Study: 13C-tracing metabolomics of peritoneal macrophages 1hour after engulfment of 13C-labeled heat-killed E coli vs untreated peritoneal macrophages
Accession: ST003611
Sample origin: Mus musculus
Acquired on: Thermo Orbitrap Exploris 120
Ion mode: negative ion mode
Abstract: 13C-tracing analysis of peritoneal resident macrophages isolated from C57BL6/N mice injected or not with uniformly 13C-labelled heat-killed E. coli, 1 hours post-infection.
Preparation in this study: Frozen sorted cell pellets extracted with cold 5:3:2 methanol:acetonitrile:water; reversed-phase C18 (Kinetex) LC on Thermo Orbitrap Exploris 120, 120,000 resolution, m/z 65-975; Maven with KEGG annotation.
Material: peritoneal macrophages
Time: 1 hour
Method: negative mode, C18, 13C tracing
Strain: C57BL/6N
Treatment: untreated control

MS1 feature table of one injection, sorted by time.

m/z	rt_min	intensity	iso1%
405.250	2.05	1.2e5	-
305.176	2.05	6.3e5	24
357.228	2.05	4.0e5	-
191.108	2.05	3.4e5	-
946.011	2.05	2.8e5	-
501.271	2.05	2.6e5	-
541.302	2.05	1.3e5	-
229.145	2.06	5.5e5	-
163.076	2.06	4.5e5	-
395.244	2.06	4.5e5	-
311.117	2.06	3.5e5	-
369.228	2.06	1.9e5	-
733.486	2.06	1.9e5	-
443.301	2.06	1.6e5	-
385.223	2.06	3.7e5	-
427.270	2.06	2.2e5	-
501.307	2.06	1.8e5	-
134.047	2.06	1.4e5	-
403.271	2.07	1.7e5	-
261.985	2.07	1.4e5	-
959.019	2.07	5.7e5	69
195.139	2.07	5.6e5	-
287.186	2.07	4.3e5	-
804.576	2.07	4.2e5	-
399.239	2.07	4.1e5	-
787.926	2.07	3.7e5	82
223.134	2.07	2.8e5	-
383.244	2.07	2.7e5	-
499.291	2.07	2.6e5	-
967.016	2.07	1.4e5	-
864.573	2.07	1.2e5	-
383.175	2.08	7.4e5	-
366.163	2.08	5.1e5	-
528.273	2.08	4.0e5	36
97.328	2.08	3.5e5	-
426.188	2.08	3.3e5	-
872.695	2.08	3.0e5	-
557.333	2.08	2.0e5	-
447.260	2.08	1.7e5	-
809.517	2.08	1.6e5	-
